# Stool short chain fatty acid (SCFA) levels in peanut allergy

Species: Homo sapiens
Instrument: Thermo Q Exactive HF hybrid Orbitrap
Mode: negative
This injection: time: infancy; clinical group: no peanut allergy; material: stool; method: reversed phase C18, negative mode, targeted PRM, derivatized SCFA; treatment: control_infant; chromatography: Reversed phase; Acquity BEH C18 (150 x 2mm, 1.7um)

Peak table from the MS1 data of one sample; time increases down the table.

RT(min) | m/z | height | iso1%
10.40 | 308.9165 | 9.8e3 | -
10.40 | 407.0152 | 9.1e3 | -
10.40 | 293.0032 | 8.8e3 | -
10.40 | 164.9280 | 8.8e3 | -
10.40 | 212.9966 | 8.4e3 | -
10.40 | 313.1649 | 8.1e3 | -
10.41 | 352.9886 | 9.2e3 | -
10.41 | 227.0110 | 8.9e3 | -
10.41 | 224.9987 | 1.1e4 | -
10.41 | 241.8921 | 9.1e3 | -
10.41 | 322.9775 | 1.1e4 | -
10.41 | 232.9350 | 9.1e3 | -
10.41 | 409.0509 | 7.4e3 | -
10.41 | 204.9890 | 7.3e3 | -
10.41 | 327.9742 | 7.1e3 | -
10.41 | 187.8883 | 6.9e3 | -
10.42 | 235.9904 | 1.8e4 | -
10.42 | 289.0325 | 1.1e4 | -
10.42 | 457.0322 | 8.9e3 | -
10.42 | 467.0338 | 8.6e3 | -
10.42 | 199.0014 | 7.4e3 | -
10.42 | 333.9386 | 7.3e3 | -
10.43 | 257.0254 | 7.3e3 | -
10.43 | 493.0135 | 7.6e3 | -
10.43 | 166.9261 | 7.1e3 | -
10.44 | 287.0165 | 8.7e3 | -
10.44 | 312.9730 | 8.2e3 | -
10.44 | 385.0144 | 1.1e4 | -
10.44 | 497.0247 | 9.6e3 | -
10.44 | 367.0237 | 8.1e3 | -
10.45 | 397.1006 | 8.7e3 | -
10.45 | 379.0042 | 8.5e3 | -
10.45 | 229.9010 | 7.8e3 | -
10.45 | 329.0229 | 9.9e3 | -
10.45 | 356.8310 | 9.3e3 | -
10.45 | 153.8677 | 8.6e3 | -
10.45 | 228.9028 | 7.6e3 | -
10.45 | 271.0378 | 7.6e3 | -
10.46 | 329.0895 | 2.2e4 | -
10.46 | 327.1805 | 9.1e3 | -
